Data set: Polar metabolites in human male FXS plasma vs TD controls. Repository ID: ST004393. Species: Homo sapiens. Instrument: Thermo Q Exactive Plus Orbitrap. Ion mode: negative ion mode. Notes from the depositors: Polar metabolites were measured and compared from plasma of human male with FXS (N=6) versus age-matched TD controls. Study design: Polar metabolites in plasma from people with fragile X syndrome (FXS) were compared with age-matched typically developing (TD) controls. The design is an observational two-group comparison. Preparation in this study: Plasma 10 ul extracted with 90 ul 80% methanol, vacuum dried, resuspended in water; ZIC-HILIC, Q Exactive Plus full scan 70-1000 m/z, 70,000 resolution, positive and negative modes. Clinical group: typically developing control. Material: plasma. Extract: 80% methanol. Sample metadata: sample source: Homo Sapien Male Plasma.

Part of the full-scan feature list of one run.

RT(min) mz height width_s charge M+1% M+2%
7.42 94.992 9.7e4 21 - - -
7.42 271.057 9.7e4 5 - - -
7.42 135.894 9.3e4 14 - - -
7.42 136.039 7.5e4 10 - - -
7.42 215.056 7.2e4 11 - - -
7.44 132.867 6.7e5 24 - - -
7.44 115.002 5.6e5 185 - - -
7.44 182.824 5.1e5 9 - - -
7.44 164.839 4.7e5 11 - - -
7.44 184.822 2.6e5 7 - - -
7.44 180.826 2.5e5 7 - - -
7.44 140.871 2.2e5 11 - - -
7.44 136.862 2.0e5 23 - - -
7.44 170.023 1.6e5 7 - - -
7.44 328.169 1.5e5 10 1 16 37
7.44 196.975 1.1e5 10 - - -
7.44 152.883 7.7e4 7 - - -
7.44 230.904 7.2e4 7 - - -
7.44 376.866 7.0e4 9 - - -
7.46 138.874 6.4e5 11 - - -
7.46 163.839 6.3e5 13 - - -
7.46 136.876 6.1e5 11 - - -
7.46 165.836 5.8e5 14 - - -
7.46 211.931 5.0e5 13 - - -
7.46 162.841 5.0e5 13 - - -
7.46 335.902 2.0e5 10 - - -
7.46 166.835 1.3e5 11 - - -
7.46 338.895 1.2e5 10 - - -
7.46 300.018 1.0e5 11 - - -
7.46 268.801 8.9e4 17 - - -
7.47 336.899 7.7e5 10 - - -
7.47 329.923 3.3e5 10 - - -
7.49 129.018 4.7e5 9 - - -
7.49 157.036 4.5e5 10 - - -
7.49 311.912 3.6e5 10 - - -
7.49 259.921 2.8e5 10 - - -
7.49 275.935 2.4e5 10 - - -
7.49 289.070 1.7e5 11 - - -
7.49 277.931 1.7e5 9 - - -
7.49 167.834 1.5e5 19 - - -
